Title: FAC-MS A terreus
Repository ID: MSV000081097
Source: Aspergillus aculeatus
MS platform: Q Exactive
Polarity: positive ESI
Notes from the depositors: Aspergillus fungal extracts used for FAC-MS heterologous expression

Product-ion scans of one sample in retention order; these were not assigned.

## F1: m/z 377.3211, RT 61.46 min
```text
	69.071   100%
	377.321   64%
	83.086   30%
	157.101   25%
	159.117   24%
	251.180   21%
	81.071   18%
	252.188   16%
	57.071   15%
	253.195   14%
	109.102   12%
	95.086   12%
	183.117   10%
	171.117   9%
	211.148   8%
	293.227   8%
	197.133   7%
	67.055   7%
```

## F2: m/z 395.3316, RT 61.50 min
```text
	69.071   100%
	83.086   32%
	251.180   14%
	253.195   13%
	211.148   13%
	57.071   12%
	377.321   10%
	199.148   10%
	395.332   9%
	293.226   8%
	213.164   8%
	81.071   8%
	95.086   8%
	125.133   7%
	269.190   6%
	109.102   6%
	197.133   5%
	67.055   5%
```

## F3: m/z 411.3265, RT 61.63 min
```text
	69.071   100%
	83.086   43%
	411.329   31%
	95.086   30%
	107.086   26%
	81.071   22%
	133.102   15%
	393.316   15%
	191.107   14%
	292.032   14%
	105.071   13%
	173.096   12%
	269.190   9%
	175.112   8%
	109.102   8%
	159.117   8%
	57.071   7%
	157.102   7%
```

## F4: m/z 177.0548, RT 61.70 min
```text
	149.024   100%
	59.050   10%
	150.027   8%
```

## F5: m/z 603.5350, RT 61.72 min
```text
	95.086   100%
	81.071   79%
	83.086   65%
	69.071   63%
	121.102   57%
	109.102   54%
	67.055   53%
	97.102   49%
	135.117   48%
	149.133   25%
	93.070   21%
	123.117   18%
	107.086   18%
	79.055   17%
	111.117   17%
	265.253   16%
	55.055   14%
	247.242   13%
```

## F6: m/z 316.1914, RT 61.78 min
```text
	173.133   100%
	201.128   82%
	119.086   58%
	131.086   21%
	173.096   17%
	174.136   11%
	202.131   10%
	145.101   6%
	116.071   5%
	172.088   5%
	120.089   4%
	183.117   4%
	159.081   2%
	70.066   2%
```

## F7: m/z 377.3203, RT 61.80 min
```text
	69.071   100%
	377.320   80%
	157.101   33%
	83.086   33%
	159.117   29%
	251.180   22%
	81.071   19%
	252.187   15%
	253.195   14%
	57.071   13%
	183.117   11%
	171.117   11%
	199.149   11%
	109.102   10%
	197.133   9%
	125.133   9%
	95.086   9%
	211.148   8%
```

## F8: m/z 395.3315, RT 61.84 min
```text
	69.071   100%
	83.086   35%
	251.180   16%
	57.071   14%
	211.148   13%
	253.195   13%
	199.149   12%
	377.321   11%
	213.164   9%
	293.226   8%
	125.133   8%
	81.071   8%
	109.102   8%
	395.331   8%
	311.237   7%
	269.190   6%
	95.086   6%
	157.101   5%
```

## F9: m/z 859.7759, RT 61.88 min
```text
	95.086   100%
	81.071   73%
	109.102   63%
	83.086   59%
	69.071   46%
	97.102   44%
	67.055   43%
	135.117   38%
	121.102   34%
	577.519   33%
	265.253   28%
	71.086   27%
	123.117   25%
	247.242   18%
	603.536   17%
	111.117   17%
	149.133   16%
	85.102   15%
```

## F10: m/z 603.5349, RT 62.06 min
```text
	95.086   100%
	81.071   82%
	83.086   66%
	69.071   65%
	121.102   56%
	97.102   55%
	109.102   55%
	67.055   53%
	135.117   50%
	93.071   27%
	149.133   24%
	107.086   21%
	123.117   19%
	265.253   18%
	111.117   17%
	79.055   15%
	247.242   12%
	71.086   11%
```

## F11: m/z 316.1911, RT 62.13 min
```text
	173.133   100%
	201.128   83%
	119.086   60%
	131.086   20%
	173.096   19%
	174.136   11%
	202.131   10%
	145.101   7%
	172.089   5%
	116.071   5%
	120.089   4%
	183.117   4%
	70.066   3%
	159.081   2%
```

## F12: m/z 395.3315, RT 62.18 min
```text
	69.071   100%
	83.086   33%
	251.180   16%
	211.148   14%
	253.195   12%
	57.071   10%
	199.148   10%
	377.321   10%
	395.331   8%
	293.227   8%
	125.133   8%
	81.071   8%
	109.102   7%
	213.164   7%
	311.237   6%
	307.242   5%
	95.086   5%
	197.133   5%
```

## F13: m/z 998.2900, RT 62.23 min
```text
	355.070   100%
	359.028   95%
	114.092   86%
	285.010   81%
	299.062   62%
	73.048   48%
	91.058   45%
	149.045   28%
	341.018   28%
	225.043   23%
	167.056   21%
	268.979   18%
	356.071   17%
	281.051   17%
	360.029   16%
	223.064   16%
	202.800   8%
	292.029   8%
```

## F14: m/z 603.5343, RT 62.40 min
```text
	95.086   100%
	81.071   82%
	69.071   67%
	83.086   66%
	121.102   65%
	97.102   51%
	109.102   48%
	135.117   47%
	67.055   45%
	93.070   25%
	55.055   23%
	265.253   22%
	149.132   21%
	107.086   18%
	123.117   18%
	111.117   18%
	79.055   13%
	57.071   12%
```

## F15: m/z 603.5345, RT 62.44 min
```text
	95.086   100%
	81.071   83%
	83.086   63%
	69.071   60%
	97.102   56%
	67.055   52%
	109.102   51%
	121.102   45%
	135.117   43%
	96.089   26%
	93.070   23%
	107.086   23%
	149.133   20%
	123.117   17%
	111.117   17%
	82.074   17%
	55.055   15%
	122.105   14%
```

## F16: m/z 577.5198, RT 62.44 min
```text
	95.086   100%
	81.071   74%
	83.086   54%
	109.102   53%
	69.071   48%
	67.055   48%
	97.102   41%
	71.086   37%
	121.101   28%
	57.071   28%
	135.117   26%
	85.102   24%
	123.117   22%
	577.519   12%
	93.070   12%
	111.117   12%
	149.133   11%
	265.253   11%
```

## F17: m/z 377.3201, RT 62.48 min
```text
	69.071   100%
	377.321   97%
	157.101   50%
	159.117   44%
	83.086   31%
	251.180   23%
	81.071   17%
	253.196   16%
	57.071   15%
	171.117   14%
	252.188   13%
	183.117   12%
	293.227   11%
	95.086   11%
	109.102   9%
	197.133   9%
	149.133   9%
	70.074   7%
```

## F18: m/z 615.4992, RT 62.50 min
```text
	81.071   100%
	95.086   88%
	135.117   64%
	149.133   63%
	615.499   60%
	276.160   55%
	67.055   55%
	93.070   48%
	161.133   47%
	109.102   47%
	69.071   46%
	126.019   46%
	107.086   45%
	121.102   44%
	83.086   44%
	133.101   41%
	145.101   39%
	97.102   38%
```

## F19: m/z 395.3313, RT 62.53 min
```text
	69.071   100%
	83.086   34%
	251.180   17%
	253.196   12%
	211.148   11%
	57.071   11%
	377.321   11%
	293.227   10%
	199.148   9%
	213.164   8%
	395.332   7%
	125.133   7%
	81.071   7%
	109.102   6%
	95.086   6%
	269.190   6%
	67.055   6%
	311.237   6%
```

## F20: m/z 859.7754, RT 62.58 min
```text
	95.086   100%
	81.071   81%
	109.102   70%
	83.086   66%
	67.055   48%
	69.071   45%
	97.102   40%
	121.101   39%
	577.519   35%
	135.117   34%
	71.086   29%
	265.252   27%
	123.117   22%
	149.133   18%
	247.242   18%
	111.117   17%
	603.535   17%
	107.086   15%
```

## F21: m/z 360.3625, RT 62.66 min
```text
	360.362   100%
	91.055   21%
	268.300   21%
	58.066   5%
	269.304   3%
	173.133   2%
	201.127   2%
	119.086   1%
	163.076   1%
	92.058   1%
	95.086   1%
```

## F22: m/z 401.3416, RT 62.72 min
```text
	401.342   100%
	95.086   72%
	109.102   61%
	247.169   51%
	115.076   50%
	133.101   48%
	135.117   46%
	173.133   41%
	289.217   40%
	123.117   38%
	81.071   35%
	175.149   35%
	149.133   33%
	147.117   32%
	97.065   31%
	87.092   30%
	83.086   29%
	119.086   29%
```

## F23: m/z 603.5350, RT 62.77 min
```text
	95.086   100%
	81.071   86%
	83.086   67%
	69.071   60%
	67.055   54%
	109.102   53%
	97.102   52%
	135.117   49%
	121.102   48%
	93.070   25%
	149.133   21%
	79.055   18%
	265.253   18%
	107.086   17%
	111.117   16%
	123.117   15%
	55.055   15%
	57.071   14%
```

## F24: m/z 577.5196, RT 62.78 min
```text
	95.086   100%
	81.071   71%
	83.086   59%
	109.102   50%
	69.071   45%
	97.102   42%
	67.055   41%
	71.086   38%
	57.071   30%
	121.101   29%
	135.117   27%
	85.102   26%
	123.117   22%
	577.520   13%
	93.070   12%
	149.133   12%
	111.117   11%
	265.253   10%
```

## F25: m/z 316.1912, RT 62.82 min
```text
	173.133   100%
	201.128   82%
	119.086   53%
	131.086   18%
	173.096   17%
	174.136   11%
	202.131   11%
	145.101   6%
	172.088   5%
	116.071   5%
	120.089   5%
	183.117   4%
	70.066   3%
	159.081   3%
```

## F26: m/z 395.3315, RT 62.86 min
```text
	69.071   100%
	83.086   34%
	251.180   18%
	211.148   13%
	57.071   12%
	293.227   11%
	253.196   11%
	377.321   10%
	125.133   9%
	199.148   8%
	395.331   7%
	213.164   6%
	269.190   6%
	95.086   6%
	81.071   5%
	109.102   5%
	307.242   5%
	70.074   5%
```

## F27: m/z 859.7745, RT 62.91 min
```text
	95.086   100%
	81.071   72%
	83.086   64%
	109.102   54%
	69.071   49%
	97.102   47%
	67.055   43%
	577.520   42%
	135.117   38%
	121.102   37%
	265.253   28%
	123.117   26%
	71.086   24%
	149.133   19%
	111.117   18%
	603.535   17%
	85.102   16%
	107.086   13%
```

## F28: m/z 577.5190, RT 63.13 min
```text
	95.086   100%
	81.071   78%
	83.086   62%
	109.102   56%
	69.071   50%
	67.055   49%
	97.102   45%
	71.086   42%
	57.071   40%
	85.102   29%
	121.101   29%
	123.117   25%
	135.117   24%
	111.117   15%
	55.055   14%
	577.519   14%
	149.133   12%
	93.070   12%
```

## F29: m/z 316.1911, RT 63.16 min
```text
	173.133   100%
	201.128   78%
	119.086   56%
	131.086   19%
	173.097   18%
	174.136   10%
	202.131   10%
	145.101   6%
	172.089   5%
	116.071   5%
	120.089   4%
	183.117   3%
	70.066   3%
	159.081   2%
```

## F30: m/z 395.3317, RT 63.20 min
```text
	69.071   100%
	251.180   60%
	83.086   32%
	252.183   21%
	211.149   12%
	249.164   12%
	377.321   11%
	57.071   11%
	293.227   9%
	209.133   9%
	253.196   9%
	250.169   9%
	125.133   8%
	199.148   8%
	223.149   7%
	109.102   7%
	395.331   7%
	81.071   7%
```

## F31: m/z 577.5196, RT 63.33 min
```text
	95.086   100%
	81.071   71%
	83.086   59%
	109.102   56%
	67.055   48%
	69.071   47%
	71.086   43%
	57.071   43%
	97.102   37%
	135.117   27%
	123.117   25%
	121.101   25%
	85.102   25%
	55.055   15%
	107.086   13%
	93.071   13%
	111.117   13%
	96.089   10%
```

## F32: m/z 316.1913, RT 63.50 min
```text
	173.133   100%
	201.128   80%
	119.086   58%
	173.097   19%
	131.086   19%
	174.136   11%
	202.131   9%
	145.101   6%
	116.071   5%
	172.088   4%
	120.089   4%
	183.117   3%
	159.081   2%
	70.066   2%
```

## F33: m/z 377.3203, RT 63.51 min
```text
	69.071   100%
	377.321   58%
	157.101   44%
	159.117   34%
	251.180   33%
	83.086   33%
	81.071   19%
	252.187   18%
	253.196   16%
	57.071   14%
	211.148   11%
	171.117   11%
	95.086   10%
	197.133   8%
	183.117   8%
	109.102   8%
	293.227   7%
	199.148   7%
```

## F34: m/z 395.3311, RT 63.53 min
```text
	69.071   100%
	251.180   50%
	83.086   35%
	252.183   15%
	211.149   14%
	57.071   12%
	253.196   12%
	199.148   11%
	377.320   10%
	249.164   9%
	209.133   9%
	293.227   9%
	81.071   8%
	269.190   8%
	213.164   7%
	125.133   7%
	395.332   7%
	109.102   7%
```

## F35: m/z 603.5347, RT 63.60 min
```text
	95.086   100%
	81.071   90%
	83.086   73%
	69.071   69%
	121.102   63%
	97.102   60%
	135.117   58%
	109.102   57%
	67.055   57%
	93.070   26%
	149.133   23%
	107.086   19%
	123.117   19%
	111.117   18%
	55.055   16%
	79.055   16%
	265.253   15%
	603.537   13%
```

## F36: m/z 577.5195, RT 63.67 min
```text
	95.086   100%
	81.071   75%
	83.086   51%
	109.102   50%
	69.071   48%
	67.055   45%
	97.102   40%
	71.086   38%
	57.071   35%
	121.101   29%
	135.117   28%
	85.102   24%
	123.117   21%
	149.133   14%
	93.070   13%
	111.117   13%
	55.055   11%
	577.520   9%
```

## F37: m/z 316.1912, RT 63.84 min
```text
	173.133   100%
	201.128   82%
	119.086   56%
	131.086   19%
	173.096   18%
	174.136   10%
	202.131   8%
	145.101   5%
	116.071   5%
	172.088   4%
	120.089   4%
	183.117   3%
	70.066   2%
```

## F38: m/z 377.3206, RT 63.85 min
```text
	69.071   100%
	83.086   31%
	377.321   27%
	251.180   26%
	252.188   19%
	253.196   17%
	81.071   16%
	57.071   11%
	157.102   11%
	183.117   11%
	293.227   10%
	211.149   9%
	225.164   8%
	125.133   8%
	159.117   7%
	109.102   7%
	95.086   7%
	199.148   7%
```

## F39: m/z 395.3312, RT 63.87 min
```text
	69.071   100%
	83.086   33%
	251.180   17%
	211.148   13%
	57.071   11%
	253.195   10%
	199.149   8%
	293.227   8%
	377.321   8%
	81.071   8%
	395.332   7%
	269.190   7%
	213.164   7%
	109.102   7%
	125.133   6%
	95.086   6%
	197.133   5%
	67.055   5%
```

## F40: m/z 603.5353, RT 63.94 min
```text
	95.086   100%
	81.071   84%
	83.086   70%
	69.071   65%
	67.055   58%
	135.117   54%
	109.102   53%
	97.102   53%
	121.102   51%
	93.071   24%
	107.086   21%
	123.117   20%
	111.117   20%
	55.055   18%
	265.253   18%
	149.133   18%
	79.055   16%
	603.535   11%
```

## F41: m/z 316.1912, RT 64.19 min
```text
	173.133   100%
	201.128   82%
	119.086   57%
	131.086   20%
	173.096   19%
	174.136   11%
	202.131   10%
	145.101   5%
	116.071   5%
	120.089   5%
	172.089   4%
	183.117   3%
	70.066   3%
	159.081   2%
```

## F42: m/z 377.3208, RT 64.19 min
```text
	69.071   100%
	83.086   31%
	377.320   29%
	251.180   28%
	252.188   18%
	253.195   16%
	81.071   14%
	57.071   14%
	157.101   13%
	293.227   11%
	183.117   11%
	199.148   9%
	109.102   8%
	211.149   8%
	125.133   7%
	197.133   6%
	225.164   6%
	159.117   6%
```

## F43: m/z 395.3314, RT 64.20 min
```text
	69.071   100%
	83.086   34%
	251.180   17%
	211.148   12%
	57.071   11%
	199.148   10%
	253.195   10%
	293.227   9%
	81.071   8%
	395.332   8%
	213.164   8%
	95.086   8%
	377.321   8%
	67.055   7%
	125.133   7%
	269.190   5%
	225.164   5%
	109.102   5%
```

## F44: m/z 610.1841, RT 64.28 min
```text
	355.070   100%
	285.010   72%
	73.048   56%
	91.058   47%
	299.062   45%
	239.095   38%
	221.085   36%
	149.045   25%
	356.071   24%
	268.979   19%
	418.996   15%
	281.051   14%
	167.056   13%
	344.976   11%
	303.020   10%
	286.009   9%
	300.062   7%
	114.073   6%
```

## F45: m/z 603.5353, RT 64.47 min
```text
	95.086   100%
	81.071   82%
	83.086   66%
	69.071   61%
	109.102   57%
	121.102   56%
	67.055   53%
	97.102   52%
	135.117   52%
	93.071   25%
	149.133   22%
	107.086   21%
	111.117   19%
	265.253   18%
	123.117   17%
	79.055   15%
	55.055   13%
	247.242   13%
```

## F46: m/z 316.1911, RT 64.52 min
```text
	173.133   100%
	201.127   79%
	119.086   55%
	131.086   19%
	173.096   18%
	202.131   10%
	174.136   10%
	145.101   6%
	116.071   5%
	172.088   5%
	120.089   4%
	183.117   3%
	159.081   2%
	70.066   2%
	174.100   2%
```

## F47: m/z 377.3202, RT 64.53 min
```text
	69.071   100%
	83.086   34%
	251.180   27%
	377.320   24%
	252.188   20%
	253.195   17%
	81.071   16%
	183.117   11%
	57.071   10%
	293.226   9%
	157.101   9%
	125.133   9%
	199.148   8%
	211.148   8%
	109.102   7%
	67.055   7%
	95.086   7%
	225.164   6%
```

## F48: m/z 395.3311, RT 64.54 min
```text
	69.071   100%
	83.086   35%
	251.180   22%
	57.071   16%
	211.148   13%
	253.196   12%
	377.321   10%
	395.332   9%
	269.190   9%
	125.133   9%
	109.102   9%
	81.071   8%
	197.133   8%
	185.133   7%
	213.164   7%
	95.086   7%
	293.226   6%
	223.148   6%
```

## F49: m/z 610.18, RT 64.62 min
```text
	355.070   100%
	285.010   72%
	91.058   51%
	73.048   46%
	299.062   44%
	239.095   39%
	221.085   36%
	149.045   29%
	356.070   27%
	268.979   19%
	418.996   17%
	281.051   17%
	167.056   17%
	286.010   13%
	303.021   9%
	300.063   7%
	344.976   7%
	225.043   6%
```

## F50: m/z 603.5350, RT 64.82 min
```text
	95.086   100%
	81.071   88%
	83.086   71%
	69.071   70%
	121.102   57%
	97.102   57%
	67.055   56%
	109.102   54%
	135.117   48%
	93.071   28%
	123.117   23%
	111.117   22%
	55.055   21%
	107.086   18%
	265.253   17%
	149.133   16%
	57.071   15%
	79.055   14%
```

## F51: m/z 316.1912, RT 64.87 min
```text
	173.133   100%
	201.128   82%
	119.086   53%
	173.097   19%
	131.086   17%
	202.131   12%
	174.136   12%
	145.101   6%
	120.089   5%
	116.071   5%
	172.089   4%
	183.117   4%
	70.066   3%
	114.055   3%
	159.081   2%
```

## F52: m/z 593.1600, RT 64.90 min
```text
	285.010   100%
	73.048   74%
	91.058   73%
	355.070   61%
	299.062   41%
	239.095   29%
	268.978   28%
	221.084   24%
	149.045   20%
	281.051   16%
	286.010   14%
	303.020   14%
	167.056   13%
	356.071   11%
	344.976   10%
	418.996   10%
	114.074   9%
	300.062   6%
```

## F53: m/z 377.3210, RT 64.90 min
```text
	69.071   100%
	83.086   34%
	377.321   28%
	251.180   27%
	252.187   20%
	253.195   16%
	57.071   16%
	81.071   15%
	157.101   13%
	109.102   11%
	159.117   10%
	183.117   9%
	293.227   8%
	125.133   8%
	199.148   8%
	121.102   8%
	67.055   7%
	197.133   7%
```

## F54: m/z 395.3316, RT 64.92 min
```text
	69.071   100%
	83.086   36%
	251.180   16%
	57.071   14%
	211.149   12%
	293.227   11%
	269.187   11%
	377.321   10%
	395.330   10%
	253.196   10%
	199.148   10%
	95.086   8%
	213.164   8%
	81.071   7%
	185.133   6%
	67.055   6%
	157.101   6%
	125.133   5%
```

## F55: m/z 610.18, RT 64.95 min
```text
	355.070   100%
	285.010   73%
	91.058   53%
	73.048   47%
	299.062   45%
	239.095   39%
	221.085   37%
	149.045   26%
	356.071   23%
	268.979   20%
	167.056   19%
	281.051   16%
	418.997   16%
	114.073   9%
	344.976   9%
	286.010   8%
	300.062   8%
	303.021   7%
```

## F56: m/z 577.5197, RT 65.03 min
```text
	95.086   100%
	81.071   81%
	109.102   64%
	83.086   57%
	97.102   46%
	67.055   45%
	69.071   45%
	71.086   39%
	57.071   36%
	85.102   28%
	121.102   28%
	135.117   26%
	123.117   25%
	93.070   15%
	55.055   14%
	577.519   13%
	149.133   13%
	107.086   10%
```

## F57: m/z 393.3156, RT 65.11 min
```text
	393.316   100%
	268.182   94%
	69.071   37%
	269.187   17%
	267.175   13%
	249.164   13%
	375.305   13%
	83.086   10%
	251.180   8%
	109.102   6%
	211.148   6%
	250.172   5%
	149.023   5%
	57.071   5%
	215.143   4%
	157.101   4%
	95.086   4%
	199.112   4%
```

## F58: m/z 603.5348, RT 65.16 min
```text
	95.086   100%
	81.071   86%
	69.071   67%
	83.086   64%
	121.102   54%
	67.055   53%
	135.117   53%
	97.102   52%
	109.102   52%
	93.071   25%
	149.133   24%
	107.086   22%
	123.117   20%
	265.253   16%
	111.117   15%
	79.055   14%
	247.242   12%
	55.055   12%
```

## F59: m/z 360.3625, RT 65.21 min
```text
	360.362   100%
	268.300   24%
	91.055   20%
	58.066   6%
	269.304   3%
	201.128   3%
	173.133   2%
	119.086   1%
	92.058   1%
	163.076   1%
```

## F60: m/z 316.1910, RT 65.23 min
```text
	173.133   100%
	201.128   81%
	119.086   59%
	131.086   19%
	173.096   18%
	174.136   12%
	202.131   12%
	145.101   6%
	116.071   5%
	172.088   4%
	120.089   4%
	183.117   3%
	70.066   2%
	159.081   2%
```

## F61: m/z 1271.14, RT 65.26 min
```text
	885.791   100%
	886.794   65%
	859.775   48%
	603.535   39%
	902.818   35%
	903.813   28%
	860.779   28%
	887.797   23%
	604.539   18%
	876.802   16%
	577.519   15%
	904.813   14%
	877.798   14%
	861.782   11%
	945.823   7%
	605.547   7%
	878.797   7%
	578.522   6%
```

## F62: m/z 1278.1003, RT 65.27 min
```text
	393.315   100%
	268.182   41%
	394.319   18%
	269.187   6%
	267.175   6%
	253.159   2%
```

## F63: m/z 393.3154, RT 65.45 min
```text
	268.182   100%
	393.316   99%
	69.071   27%
	269.186   19%
	267.175   11%
	83.086   9%
	199.112   6%
	109.102   6%
	215.143   4%
	57.071   4%
	241.159   4%
	81.071   4%
	253.159   3%
	121.101   3%
	95.086   3%
	375.305   3%
	251.180   3%
	211.148   3%
```

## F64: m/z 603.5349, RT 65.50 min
```text
	95.086   100%
	81.071   80%
	69.071   64%
	83.086   64%
	121.101   58%
	109.102   55%
	97.102   55%
	67.055   55%
	135.117   49%
	93.070   27%
	149.133   22%
	123.117   20%
	107.086   19%
	265.253   18%
	111.117   17%
	79.055   16%
	247.242   13%
	603.534   10%
```

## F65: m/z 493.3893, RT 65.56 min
```text
	109.102   100%
	67.055   52%
	95.086   36%
	81.071   26%
	83.086   20%
	69.071   19%
	155.107   17%
	121.101   17%
	135.117   15%
	97.102   14%
	93.071   10%
	123.117   9%
	107.086   8%
	173.118   7%
	265.253   7%
	111.117   7%
	110.105   6%
	119.086   6%
```

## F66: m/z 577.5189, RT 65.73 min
```text
	95.086   100%
	81.071   77%
	83.086   62%
	109.102   58%
	69.071   52%
	67.055   43%
	71.086   43%
	97.102   41%
	57.071   32%
	135.117   30%
	85.102   29%
	121.102   25%
	123.117   24%
	93.070   14%
	577.519   13%
	111.117   12%
	149.133   11%
	265.253   11%
```

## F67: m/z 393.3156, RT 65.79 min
```text
	393.316   100%
	268.182   63%
	69.071   47%
	269.189   16%
	375.305   16%
	83.086   16%
	267.175   15%
	249.164   13%
	109.102   10%
	251.180   10%
	149.024   8%
	57.071   7%
	297.221   7%
	250.172   7%
	173.096   6%
	227.143   6%
	376.309   6%
	95.086   6%
```

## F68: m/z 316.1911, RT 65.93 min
```text
	173.133   100%
	201.128   81%
	119.086   58%
	131.086   20%
	173.096   18%
	174.136   10%
	202.131   9%
	145.101   6%
	116.071   5%
	172.089   5%
	120.089   4%
	183.117   3%
	70.066   3%
	159.081   2%
```

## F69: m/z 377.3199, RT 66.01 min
```text
	69.071   100%
	377.320   78%
	159.117   39%
	157.101   39%
	83.086   33%
	251.180   26%
	253.195   21%
	57.071   17%
	252.187   17%
	171.117   16%
	81.071   12%
	109.102   12%
	183.117   11%
	211.148   10%
	95.086   8%
	197.132   8%
	293.226   8%
	125.133   8%
```

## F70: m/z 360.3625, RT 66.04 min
```text
	360.362   100%
	268.300   23%
	91.055   23%
	58.066   5%
	201.128   3%
	269.304   3%
	173.133   2%
	119.086   2%
	92.058   1%
	163.075   1%
	202.797   1%
```

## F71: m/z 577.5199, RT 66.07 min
```text
	95.086   100%
	81.071   73%
	109.102   56%
	83.086   56%
	69.071   47%
	67.055   42%
	97.102   40%
	71.086   40%
	57.071   32%
	121.102   29%
	85.102   29%
	135.117   27%
	123.117   23%
	93.071   12%
	265.253   12%
	149.133   11%
	577.520   10%
	111.117   9%
```

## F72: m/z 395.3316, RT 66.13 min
```text
	69.071   100%
	83.086   34%
	251.180   15%
	211.148   13%
	253.195   11%
	377.320   10%
	57.071   10%
	81.071   9%
	395.331   9%
	199.148   8%
	109.102   8%
	293.227   7%
	269.190   7%
	213.164   7%
	125.133   6%
	95.086   6%
	311.237   5%
	159.117   5%
```

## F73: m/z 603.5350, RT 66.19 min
```text
	95.086   100%
	81.071   81%
	83.086   67%
	69.071   66%
	109.102   53%
	121.102   53%
	67.055   53%
	97.102   51%
	135.117   49%
	93.071   25%
	149.133   22%
	107.086   19%
	123.117   18%
	111.117   18%
	79.055   17%
	265.253   16%
	247.242   11%
	603.535   10%
```

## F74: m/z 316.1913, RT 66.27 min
```text
	173.133   100%
	201.128   82%
	119.086   58%
	131.086   20%
	173.097   18%
	174.136   11%
	202.131   10%
	145.101   6%
	116.071   5%
	172.089   5%
	120.089   5%
	183.117   3%
	70.066   2%
	159.081   2%
```
